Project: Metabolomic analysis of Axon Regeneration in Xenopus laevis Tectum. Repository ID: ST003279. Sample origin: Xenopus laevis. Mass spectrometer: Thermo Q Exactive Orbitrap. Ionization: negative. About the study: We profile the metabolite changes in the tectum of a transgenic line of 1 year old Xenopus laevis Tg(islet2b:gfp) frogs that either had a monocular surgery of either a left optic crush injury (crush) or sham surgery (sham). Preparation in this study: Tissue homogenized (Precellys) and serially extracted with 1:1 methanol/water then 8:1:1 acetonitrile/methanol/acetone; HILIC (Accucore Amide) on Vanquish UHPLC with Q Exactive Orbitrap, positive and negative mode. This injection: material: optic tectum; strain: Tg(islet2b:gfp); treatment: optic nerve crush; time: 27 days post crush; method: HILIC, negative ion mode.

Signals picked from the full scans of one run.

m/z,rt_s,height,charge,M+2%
80.9736,388,2.8e4,-,-
102.9556,388,1.6e4,-,-
82.9707,388,9.8e3,-,-
82.9529,388,7.5e3,-,-
104.9527,388,4.7e3,-,-
92.9268,388,3.2e3,-,-
296.8905,388,1.7e3,-,-
87.7125,390,1.8e3,-,-
102.9556,392,1.2e4,-,-
105.0181,392,5.1e3,-,-
87.7140,392,1.4e3,-,-
87.7174,395,1.3e3,-,-
789.4251,397,2.0e3,-,-
87.7150,403,1.3e3,-,-
789.4504,404,1.1e3,-,-
80.9736,405,3.0e4,-,-
92.0058,405,1.0e4,-,-
82.9529,405,6.8e3,-,-
104.9527,405,6.2e3,-,-
94.9239,405,3.4e3,-,-
89.0232,405,2.8e3,-,-
330.9640,405,1.1e3,-,-
130.9565,405,1.0e3,-,-
208.0643,406,2.1e4,-,-
248.9605,406,1.9e4,-,-
134.8640,406,1.4e4,-,-
190.9279,406,1.1e4,-,-
196.0723,406,7.6e3,-,-
218.0933,406,4.4e3,-,-
384.9358,406,3.4e3,-,-
332.9222,406,2.4e3,-,-
257.9191,406,1.6e3,-,-
166.8325,406,1.4e3,-,-
340.9194,406,9.3e2,-,-
132.8669,407,3.1e4,-,-
164.8354,407,1.5e4,-,-
170.9435,407,1.3e4,-,-
170.8701,407,1.1e4,-,-
238.9316,407,1.0e4,-,-
316.9481,407,9.2e3,-,-
128.9586,407,9.1e3,-,-
134.8637,407,6.8e3,-,-
210.0614,407,6.2e3,-,-
180.8990,407,5.5e3,-,-
127.0002,407,3.6e3,-,-
174.9554,407,3.4e3,-,-
196.9465,407,3.2e3,-,-
635.7880,407,6.3e2,-,-
136.8621,408,9.7e3,-,-
221.0527,408,5.9e3,-,-
129.9748,408,3.6e3,-,-
158.8458,408,3.4e3,-,-
240.9286,408,2.7e3,-,-
87.7158,408,1.6e3,-,-
442.8944,408,1.2e3,-,-
91.8758,412,1.0e3,-,-
132.8668,413,2.5e4,-,-
102.9556,414,2.8e4,-,-
208.0643,414,2.6e4,1,32
248.9605,414,2.1e4,-,-
82.9528,414,1.4e4,-,-
92.0058,414,1.3e4,-,-
134.8638,414,1.3e4,-,-
170.9435,414,1.1e4,-,-
105.0182,414,1.1e4,-,-
238.9316,414,1.0e4,-,-
92.9268,414,8.1e3,-,-
218.0932,414,7.0e3,-,-
196.0723,414,5.7e3,-,-
93.0067,414,5.0e3,-,-
137.0082,414,4.1e3,-,-
384.9358,414,4.1e3,-,-
264.9346,414,3.9e3,-,-
129.9748,414,3.8e3,-,-
89.0232,414,3.6e3,-,-
306.9194,414,3.5e3,-,-
256.0496,414,3.4e3,-,-
94.9238,414,3.3e3,-,-
235.0836,414,2.7e3,-,-
231.0816,414,2.5e3,-,-
374.9069,414,2.4e3,-,-
182.8961,414,2.2e3,-,-
223.0498,414,2.1e3,-,-
107.9927,414,2.0e3,-,-
322.8935,414,1.3e3,-,-
192.9283,414,1.2e3,-,-
286.8619,414,1.1e3,-,-
134.8639,415,2.5e4,-,-
164.8354,415,2.0e4,-,-
134.8651,415,1.6e4,-,-
136.8621,415,1.2e4,-,-
190.9279,415,1.2e4,-,-
170.8701,415,1.1e4,-,-
316.9481,415,9.8e3,-,-
172.8672,415,8.9e3,-,-
180.8990,415,6.3e3,-,-
221.0527,415,6.0e3,-,-
189.9310,415,5.5e3,-,-
160.8429,415,4.9e3,-,-
228.9027,415,4.5e3,-,-
158.8459,415,4.3e3,-,-
196.9465,415,4.1e3,-,-
126.8800,415,3.4e3,-,-
286.0811,415,2.9e3,-,-
204.9437,415,2.8e3,-,-
150.9407,415,2.6e3,-,-
262.9763,415,2.3e3,-,-
316.8747,415,2.3e3,-,-
452.9231,415,2.3e3,-,-
298.8876,415,1.7e3,-,-
272.9318,415,1.7e3,-,-
148.0065,415,1.7e3,-,-
789.4736,415,1.6e3,-,-
264.0604,415,1.6e3,-,-
231.9315,415,1.3e3,-,-
130.9566,415,1.3e3,-,-
171.8703,415,1.3e3,-,-
217.0296,415,1.3e3,-,-
394.8912,415,1.1e3,-,-
87.7197,416,1.9e3,-,-
330.9639,418,2.1e3,-,-
128.8770,418,1.9e3,-,-
213.0490,418,1.7e3,-,-
87.7181,418,1.1e3,-,-
87.7207,418,9.9e2,-,-
200.0691,418,8.9e2,-,-
244.9855,418,6.6e2,-,-
134.8639,422,2.7e4,-,-
208.0643,422,2.6e4,-,-
80.9736,422,1.8e4,-,-
102.9556,422,1.6e4,-,-
170.9435,422,1.4e4,-,-
238.9316,422,1.2e4,-,-
172.9406,422,5.4e3,-,-
174.9554,422,5.0e3,-,-
92.0058,422,4.9e3,-,-
82.9527,422,4.7e3,-,-
136.8609,422,3.6e3,-,-
155.8733,422,3.4e3,-,-
162.9117,422,2.8e3,-,-
242.9435,422,2.7e3,-,-
119.9459,422,2.6e3,-,-
157.0110,422,2.3e3,-,-
145.0609,422,2.0e3,-,-
114.9888,422,2.0e3,-,-
244.0957,422,2.0e3,-,-
308.9166,422,1.9e3,-,-
210.9314,422,1.8e3,-,-
138.8592,422,1.8e3,-,-
182.0219,422,1.8e3,-,-
118.9297,422,1.7e3,-,-
87.7137,422,1.7e3,-,-
152.8829,422,1.5e3,-,-
135.9700,422,1.5e3,-,-
184.8859,422,1.5e3,-,-
163.8387,422,1.4e3,-,-
218.8739,422,1.3e3,-,-
384.8623,422,1.2e3,-,-
315.8778,422,9.7e2,-,-
82.9706,423,4.4e3,-,-
248.8871,423,3.0e3,-,-
214.1347,423,1.4e3,-,-
87.7097,424,1.4e3,-,-
70.6288,427,5.0e2,-,-
993.6813,428,1.0e3,-,-
87.7106,429,2.2e3,-,-
132.8668,430,2.0e4,-,-
102.9555,430,9.1e3,-,-
330.9640,430,1.2e3,-,-
182.0220,430,1.2e3,-,-
208.0644,431,2.5e4,-,-
134.8640,431,2.1e4,-,-
164.8354,431,1.9e4,-,-
82.9707,431,1.8e4,-,-
248.9606,431,1.5e4,-,-
92.0058,431,1.5e4,-,-
82.9529,431,1.4e4,-,-
170.8702,431,1.3e4,-,-
134.8651,431,1.2e4,-,-
128.9586,431,1.1e4,-,-
190.9280,431,1.1e4,-,-
170.9435,431,9.9e3,-,-
210.0614,431,9.6e3,-,-
136.8621,431,8.9e3,-,-
218.0933,431,7.4e3,-,-
92.9268,431,7.3e3,-,-
172.8672,431,7.2e3,-,-
104.9527,431,7.1e3,-,-
316.9481,431,6.7e3,-,-
189.9310,431,5.9e3,-,-
180.8991,431,5.7e3,-,-
238.9316,431,5.4e3,-,-
93.0067,431,5.1e3,-,-
258.9160,431,4.4e3,-,-
84.9499,431,4.2e3,-,-
158.8459,431,4.0e3,-,-
137.0082,431,4.0e3,-,-
89.0232,431,3.8e3,-,-
94.9239,431,3.8e3,-,-
384.9358,431,3.5e3,-,-
172.9406,431,3.3e3,-,-
196.9466,431,3.2e3,-,-
174.9554,431,3.2e3,-,-
221.0527,431,3.1e3,-,-
127.0002,431,3.0e3,-,-
155.8733,431,2.7e3,-,-
228.9027,431,2.5e3,-,-
789.4108,431,2.2e3,-,-
306.9196,431,2.2e3,-,-
286.0813,431,2.1e3,-,-
242.9435,431,1.7e3,-,-
87.7124,431,1.4e3,-,-
262.9764,431,1.2e3,-,-
119.9459,431,1.1e3,-,-
87.7143,432,1.7e3,-,-
87.7154,433,1.3e3,-,-
789.4296,435,1.8e3,-,-
87.7152,438,1.6e3,-,-
993.7035,441,8.2e2,-,-
128.9585,443,6.1e3,-,-
94.9239,443,3.5e3,-,-
158.9903,443,3.5e3,-,-
180.9724,444,3.6e4,1,-
208.0643,444,2.8e4,-,-
102.9556,444,2.4e4,-,-
82.9706,444,1.5e4,-,-
105.0181,444,1.0e4,-,-
170.9435,444,9.4e3,-,-
210.0614,444,8.9e3,-,-
104.9527,444,7.2e3,-,-
218.0932,444,7.1e3,1,-
238.9316,444,6.6e3,-,-
92.9268,444,6.2e3,-,-
174.9554,444,4.4e3,-,-
189.9310,444,3.8e3,-,-
84.9499,444,3.8e3,-,-
137.0081,444,2.9e3,-,-
993.6547,444,1.2e3,-,-
87.7214,444,9.7e2,-,-
442.8942,444,6.1e2,-,-
132.8668,445,3.2e4,-,-
164.8353,445,2.6e4,-,-
134.8639,445,2.5e4,-,-
134.8651,445,1.4e4,-,-
172.8672,445,7.5e3,-,-
146.9377,445,2.0e3,-,-
148.0065,445,1.2e3,-,-
212.9789,446,1.0e3,-,-
102.9556,447,2.0e4,-,-
105.0182,447,8.3e3,-,-
113.9878,447,3.8e3,-,-
172.9406,447,3.0e3,-,-
296.8906,447,2.2e3,-,-
87.7146,447,2.1e3,-,-
452.9235,447,1.5e3,-,-
249.9637,447,8.5e2,-,-
190.9279,449,1.6e4,-,-
170.8701,449,1.2e4,-,-
136.8621,449,1.2e4,-,-
180.8990,449,5.9e3,-,-
136.8609,449,4.4e3,-,-
196.9465,449,3.8e3,-,-
209.0677,449,3.1e3,-,-
87.7160,449,1.7e3,-,-
91.8758,449,1.2e3,-,-
134.8638,454,1.6e4,-,-
136.8620,454,6.3e3,-,-
80.9736,455,1.9e4,-,-
82.9707,455,7.1e3,-,-
82.9529,455,5.9e3,-,-
92.0058,455,4.7e3,-,-
105.0180,455,2.9e3,-,-
87.7162,455,2.3e3,-,-
208.0644,456,3.5e4,-,-
164.8354,456,3.0e4,-,-
248.9606,456,2.3e4,-,-
170.8701,456,1.6e4,-,-
190.9279,456,1.4e4,-,-
170.9435,456,1.1e4,-,-
128.9585,456,1.1e4,-,-
210.0614,456,9.9e3,-,-
238.9316,456,8.3e3,-,-
172.8672,456,8.3e3,-,-
218.0933,456,8.2e3,-,-
316.9482,456,7.7e3,-,-
158.8459,456,6.2e3,-,-
258.9161,456,5.9e3,-,-
174.9554,456,5.4e3,-,-
235.0836,456,5.1e3,-,-
384.9358,456,4.2e3,-,-
264.9348,456,3.7e3,-,-
129.9748,456,3.6e3,-,-
286.0813,456,3.5e3,-,-
332.9223,456,2.9e3,-,-
306.9196,456,2.8e3,-,-
158.9903,456,2.4e3,-,-
262.9764,456,1.5e3,-,-
789.4381,457,1.8e3,-,-
87.7181,458,1.5e3,-,-
789.4652,459,1.3e3,-,-
87.7185,459,1.2e3,-,-
87.7186,463,1.3e3,-,-
102.9556,464,6.8e3,-,-
162.8383,466,2.8e4,-,-
80.9736,466,1.9e4,-,-
132.8668,466,1.6e4,-,-
82.9706,466,7.2e3,-,-
170.8699,466,4.2e3,-,-
210.0614,466,3.1e3,-,-
87.7215,468,1.5e3,-,-
87.7219,468,9.6e2,-,-
789.4834,469,1.8e3,-,-
180.9724,470,3.0e4,-,-
190.9279,470,1.9e4,-,-
210.0614,470,8.5e3,-,-
174.9554,470,7.7e3,-,-
316.9481,470,7.4e3,-,-
189.9310,470,6.2e3,-,-
136.8611,470,5.9e3,-,-
155.8733,470,3.9e3,-,-
87.7228,470,1.0e3,-,-
87.7233,471,1.0e3,-,-
441.4805,471,9.1e2,-,-
208.0643,472,2.6e4,-,-
134.8638,472,2.3e4,-,-
248.9605,472,1.5e4,-,-
128.9585,472,7.9e3,-,-
170.9435,472,7.8e3,-,-
104.9527,472,5.1e3,-,-
196.9465,472,2.7e3,-,-
242.9436,472,2.4e3,-,-
158.9902,472,2.0e3,-,-
87.7202,472,1.6e3,-,-
194.9884,472,1.5e3,-,-
102.9556,473,1.5e4,-,-
105.0182,473,6.8e3,-,-
87.7186,473,2.0e3,-,-
87.7202,475,1.4e3,-,-
134.8637,478,8.0e3,-,-
180.9724,479,2.8e4,-,-
208.0643,479,2.3e4,1,32
105.0181,479,4.3e3,-,-
87.7129,479,1.7e3,-,-
87.7138,479,1.4e3,-,-
87.7121,479,9.3e2,-,-
134.8640,480,2.8e4,-,-
190.9279,480,1.7e4,-,-
170.8701,480,1.5e4,-,-
248.9606,480,1.4e4,-,-
172.8672,480,1.2e4,-,-
170.9435,480,1.0e4,-,-
174.9554,480,8.0e3,-,-
128.9585,480,7.5e3,-,-
180.8990,480,6.8e3,-,-
238.9316,480,6.7e3,-,-
87.7154,480,1.6e3,-,-
203.9468,480,1.2e3,-,-
254.9171,480,8.9e2,-,-
208.0643,484,3.2e4,1,36
170.8701,484,2.7e4,-,-
136.8621,484,1.9e4,-,-
248.9606,484,1.8e4,-,-
158.8459,484,1.7e4,-,-
172.8672,484,1.4e4,-,-
170.9435,484,9.4e3,-,-
258.9160,484,8.7e3,-,-
316.9481,484,7.7e3,-,-
166.8324,484,7.4e3,-,-
218.0932,484,7.4e3,-,-
136.8610,484,6.9e3,-,-
189.9310,484,6.7e3,-,-
137.0082,484,5.1e3,-,-
248.8871,484,5.0e3,-,-
146.9377,484,4.3e3,-,-
196.9465,484,4.3e3,-,-
192.9284,484,4.1e3,-,-
384.9358,484,3.4e3,-,-
286.0812,484,3.2e3,-,-
264.9347,484,3.1e3,-,-
155.8733,484,3.0e3,-,-
87.7166,484,1.9e3,-,-
249.9419,484,1.9e3,-,-
247.8903,484,1.8e3,-,-
140.9851,484,1.6e3,-,-
330.9640,484,1.2e3,-,-
80.9736,485,3.1e4,-,-
105.0182,485,8.9e3,-,-
82.9529,485,6.3e3,-,-
104.9527,485,5.7e3,-,-
96.9589,485,4.9e3,-,-
92.9268,485,3.4e3,-,-
94.9238,485,2.6e3,-,-
84.9499,485,2.0e3,-,-
332.9222,485,1.9e3,-,-
789.4592,485,1.4e3,-,-
119.0339,485,1.1e3,-,-
244.9854,485,5.4e2,-,-
158.9903,486,2.1e3,-,-
134.8639,488,2.7e4,-,-
235.0836,488,4.2e3,-,-
